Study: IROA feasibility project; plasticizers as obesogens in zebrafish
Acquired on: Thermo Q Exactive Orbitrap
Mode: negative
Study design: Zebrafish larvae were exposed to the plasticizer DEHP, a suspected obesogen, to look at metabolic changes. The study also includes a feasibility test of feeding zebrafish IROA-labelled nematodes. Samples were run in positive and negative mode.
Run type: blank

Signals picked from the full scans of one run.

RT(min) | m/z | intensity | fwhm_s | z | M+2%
6.26 | 246.037 | 9.9e3 | 5 | - | -
6.26 | 119.947 | 1.0e4 | 2 | - | -
6.27 | 226.966 | 1.2e4 | 3 | - | -
6.27 | 231.932 | 1.7e4 | 5 | - | -
6.27 | 115.023 | 8.4e3 | 5 | - | -
6.27 | 96.960 | 5.6e4 | 49 | - | -
6.27 | 536.897 | 1.5e4 | 4 | - | -
6.28 | 142.015 | 5.3e4 | 57 | - | -
6.28 | 231.025 | 3.6e4 | 39 | - | -
6.28 | 146.046 | 2.4e4 | 60 | - | -
6.28 | 378.919 | 1.5e4 | 1 | - | -
6.28 | 139.999 | 1.1e4 | 1 | - | -
6.28 | 158.009 | 4.6e4 | 52 | - | -
6.28 | 159.980 | 1.3e4 | 2 | - | -
6.29 | 112.989 | 2.9e4 | 1 | - | -
6.29 | 243.947 | 1.0e4 | 5 | - | -
6.29 | 87.008 | 8.2e4 | 86 | - | -
6.29 | 89.076 | 7.9e4 | 1 | - | -
6.30 | 187.036 | 5.5e4 | 57 | - | -
6.30 | 178.036 | 1.2e4 | 3 | - | -
6.30 | 261.036 | 1.0e4 | 3 | - | -
6.30 | 238.931 | 1.1e4 | 1 | - | -
6.31 | 112.015 | 2.0e4 | 12 | - | -
6.31 | 173.020 | 1.8e4 | 23 | - | -
6.32 | 88.902 | 4.5e4 | 3 | - | -
6.32 | 91.093 | 1.2e4 | 1 | - | -
6.32 | 90.912 | 1.2e4 | 2 | - | -
6.33 | 89.077 | 2.7e4 | 3 | - | -
6.33 | 120.002 | 1.1e4 | 2 | - | -
6.34 | 261.951 | 1.8e4 | 4 | - | -
6.34 | 188.933 | 1.0e4 | 3 | - | -
6.34 | 215.031 | 2.8e4 | 40 | - | -
6.34 | 154.946 | 9.8e3 | 2 | - | -
6.35 | 86.024 | 6.2e4 | 96 | - | -
6.35 | 127.999 | 3.0e4 | 5 | - | -
6.35 | 131.046 | 2.1e4 | 3 | - | -
6.35 | 85.012 | 1.4e4 | 2 | - | -
6.35 | 295.069 | 1.1e4 | 2 | - | -
6.35 | 205.047 | 9.8e3 | 1 | - | -
6.36 | 143.010 | 1.3e4 | 6 | - | -
6.36 | 73.996 | 1.3e4 | 1 | - | -
6.36 | 181.025 | 1.1e4 | 2 | - | -
6.36 | 187.993 | 1.2e4 | 2 | - | -
6.36 | 104.007 | 1.1e4 | 2 | - | -
6.38 | 114.936 | 1.2e4 | 2 | - | -
6.38 | 161.046 | 1.0e4 | 1 | - | -
6.38 | 97.004 | 3.3e4 | 85 | - | -
6.38 | 172.025 | 1.4e4 | 1 | - | -
6.38 | 203.031 | 1.3e4 | 3 | - | -
6.38 | 260.052 | 1.0e4 | 5 | - | -
6.38 | 128.010 | 1.3e4 | 4 | - | -
6.38 | 116.986 | 1.1e4 | 2 | - | -
6.38 | 83.036 | 9.3e3 | 2 | - | -
6.39 | 112.999 | 7.5e4 | 120 | - | -
6.39 | 88.901 | 4.7e4 | 2 | - | -
6.40 | 199.036 | 1.8e4 | 3 | - | -
6.40 | 238.047 | 1.1e4 | 2 | - | -
6.40 | 115.040 | 1.1e4 | 2 | - | -
6.40 | 188.020 | 9.4e3 | 4 | - | -
6.41 | 238.931 | 1.1e4 | 4 | - | -
6.41 | 210.997 | 9.6e3 | 2 | - | -
6.41 | 156.963 | 1.8e4 | 12 | - | -
6.41 | 118.966 | 1.2e4 | 2 | - | -
6.42 | 103.015 | 7.4e4 | 100 | - | -
6.42 | 91.030 | 1.5e4 | 6 | - | -
6.42 | 208.037 | 9.9e3 | 2 | - | -
6.42 | 91.093 | 1.1e4 | 2 | - | -
6.42 | 642.859 | 9.9e3 | 5 | - | -
6.43 | 139.015 | 6.2e4 | 65 | - | -
6.43 | 117.030 | 1.8e4 | 1 | - | -
6.43 | 212.067 | 1.2e4 | 2 | - | -
6.43 | 164.836 | 9.8e3 | 2 | - | -
6.43 | 169.026 | 6.8e4 | 60 | - | -
6.43 | 127.999 | 2.1e4 | 4 | - | -
6.44 | 156.030 | 1.3e4 | 2 | - | -
6.44 | 201.051 | 1.6e4 | 3 | - | -
6.44 | 302.899 | 1.5e4 | 3 | - | -
6.44 | 322.897 | 1.2e4 | 1 | - | -
6.44 | 178.036 | 9.3e3 | 5 | - | -
6.44 | 301.947 | 1.0e4 | 2 | - | -
6.44 | 246.037 | 8.8e3 | 10 | - | -
6.45 | 95.024 | 4.2e4 | 18 | - | -
6.45 | 189.052 | 1.4e4 | 5 | - | -
6.45 | 162.041 | 1.4e4 | 4 | - | -
6.45 | 243.946 | 9.7e3 | 5 | - | -
6.45 | 271.069 | 8.7e3 | 4 | - | -
6.45 | 115.015 | 3.9e4 | 84 | - | -
6.45 | 109.986 | 1.4e4 | 4 | - | -
6.46 | 239.042 | 9.9e3 | 1 | - | -
6.46 | 144.975 | 9.4e3 | 2 | - | -
6.46 | 178.977 | 3.0e4 | 102 | - | -
6.46 | 328.908 | 1.5e4 | 1 | - | -
6.46 | 145.051 | 1.3e4 | 4 | - | -
6.46 | 340.937 | 1.0e4 | 3 | - | -
6.46 | 188.933 | 9.7e3 | 3 | - | -
6.47 | 127.999 | 2.5e4 | 2 | - | -
6.47 | 134.009 | 1.7e4 | 4 | - | -
6.47 | 89.075 | 5.5e4 | 2 | - | -
6.48 | 88.900 | 5.5e4 | 2 | - | -
6.48 | 85.012 | 1.6e4 | 8 | - | -
6.48 | 144.923 | 1.5e4 | 3 | - | -
6.48 | 94.041 | 9.7e3 | 2 | - | -
6.49 | 115.004 | 1.3e4 | 1 | - | -
6.49 | 117.030 | 1.6e4 | 3 | - | -
6.49 | 200.934 | 1.4e4 | 4 | - | -
6.50 | 151.015 | 1.3e4 | 1 | - | -
6.50 | 172.036 | 1.1e4 | 1 | - | -
6.50 | 245.041 | 1.0e4 | 3 | - | -
6.50 | 217.047 | 1.0e4 | 6 | - | -
6.50 | 127.999 | 2.0e4 | 3 | - | -
6.50 | 298.916 | 1.4e4 | 6 | - | -
6.50 | 228.026 | 1.1e4 | 2 | - | -
6.51 | 144.041 | 9.7e3 | 1 | - | -
6.51 | 404.208 | 9.4e3 | 2 | - | -
6.51 | 155.991 | 4.3e4 | 105 | - | -
6.51 | 100.040 | 3.3e4 | 81 | - | -
6.51 | 272.052 | 1.7e4 | 8 | - | -
6.51 | 166.025 | 1.6e4 | 5 | - | -
6.51 | 230.042 | 1.4e4 | 5 | - | -
6.51 | 253.058 | 1.2e4 | 7 | - | -
6.51 | 195.986 | 1.1e4 | 5 | - | -
6.52 | 88.899 | 3.3e4 | 3 | - | -
6.52 | 129.056 | 9.4e3 | 1 | - | -
6.52 | 90.980 | 1.3e4 | 13 | - | -
6.52 | 258.037 | 1.3e4 | 2 | - | -
6.52 | 258.916 | 1.2e4 | 4 | - | -
6.52 | 187.993 | 1.1e4 | 2 | - | -
6.52 | 313.946 | 9.6e3 | 12 | - | -
6.52 | 234.912 | 9.1e3 | 4 | - | -
6.53 | 89.010 | 6.3e4 | 10 | - | -
6.53 | 196.941 | 1.6e4 | 4 | - | -
6.54 | 113.017 | 9.6e3 | 13 | - | -
6.54 | 100.985 | 1.5e4 | 2 | - | -
6.54 | 118.966 | 1.1e4 | 2 | - | -
6.54 | 167.991 | 9.7e3 | 1 | - | -
6.54 | 94.004 | 1.0e4 | 1 | - | -
6.55 | 144.992 | 1.5e4 | 2 | - | -
6.55 | 123.056 | 1.2e4 | 2 | - | -
6.55 | 114.039 | 9.9e3 | 2 | - | -
6.55 | 92.007 | 7.6e4 | 19 | - | -
6.55 | 242.042 | 3.3e4 | 56 | - | -
6.55 | 78.958 | 2.2e4 | 14 | - | -
6.55 | 127.999 | 2.1e4 | 3 | - | -
6.55 | 150.963 | 1.3e4 | 1 | - | -
6.56 | 97.040 | 5.3e4 | 27 | - | -
6.56 | 254.042 | 1.7e4 | 1 | - | -
6.56 | 642.858 | 9.0e3 | 5 | - | -
6.56 | 74.024 | 2.6e4 | 56 | - | -
6.56 | 169.062 | 1.0e4 | 2 | - | -
6.57 | 199.036 | 1.7e4 | 3 | - | -
6.57 | 269.854 | 1.1e4 | 1 | - | -
6.57 | 89.075 | 7.2e4 | 4 | - | -
6.57 | 189.015 | 9.7e3 | 5 | - | -
6.57 | 190.036 | 9.7e3 | 3 | - | -
6.58 | 88.899 | 5.9e4 | 2 | - | -
6.58 | 91.093 | 1.6e4 | 2 | - | -
6.58 | 212.032 | 1.1e4 | 2 | - | -
6.58 | 90.912 | 1.1e4 | 4 | - | -
6.58 | 113.111 | 8.7e3 | 5 | - | -
6.58 | 85.012 | 1.5e4 | 2 | - | -
6.58 | 101.024 | 1.2e4 | 2 | - | -
6.58 | 73.996 | 1.3e4 | 1 | - | -
6.59 | 217.962 | 2.4e4 | 30 | - | -
6.59 | 170.834 | 9.2e3 | 1 | - | -
6.59 | 124.004 | 1.3e4 | 2 | - | -
6.59 | 281.052 | 9.7e3 | 5 | - | -
6.59 | 340.938 | 9.1e3 | 3 | - | -
6.59 | 138.039 | 9.0e3 | 2 | - | -
6.60 | 188.020 | 8.6e3 | 3 | - | -
6.60 | 164.836 | 1.0e4 | 4 | - | -
6.60 | 199.981 | 4.7e4 | 77 | - | -
6.60 | 195.986 | 1.1e4 | 1 | - | -
6.61 | 157.979 | 1.5e4 | 5 | - | -
6.61 | 217.998 | 8.4e3 | 3 | - | -
6.61 | 159.041 | 3.5e4 | 67 | - | -
6.61 | 127.999 | 2.2e4 | 4 | - | -
6.61 | 136.932 | 1.9e4 | 82 | - | -
6.61 | 175.036 | 1.8e4 | 4 | - | -
6.61 | 189.052 | 1.5e4 | 17 | - | -
6.61 | 128.047 | 1.2e4 | 2 | - | -
6.61 | 136.910 | 1.0e4 | 2 | - | -
6.62 | 171.041 | 7.3e4 | 72 | - | -
6.62 | 109.004 | 2.7e4 | 29 | - | -
6.62 | 185.057 | 2.0e4 | 55 | - | -
6.62 | 228.062 | 1.4e4 | 1 | - | -
6.62 | 94.041 | 9.2e3 | 1 | - | -
6.62 | 144.030 | 7.3e4 | 69 | - | -
6.62 | 151.014 | 1.3e4 | 2 | - | -
6.62 | 244.057 | 1.1e4 | 2 | - | -
6.62 | 90.981 | 1.1e4 | 5 | - | -
6.62 | 134.047 | 9.3e3 | 1 | - | -
6.62 | 158.046 | 9.2e3 | 5 | - | -
6.62 | 313.947 | 8.8e3 | 2 | - | -
6.62 | 150.963 | 1.1e4 | 4 | - | -
6.62 | 238.109 | 8.9e3 | 3 | - | -
6.62 | 90.009 | 8.8e3 | 6 | - | -
6.63 | 202.047 | 9.6e3 | 4 | - | -
6.63 | 536.897 | 1.4e4 | 2 | - | -
6.63 | 138.965 | 1.1e4 | 2 | - | -
6.64 | 196.037 | 1.8e4 | 5 | - | -
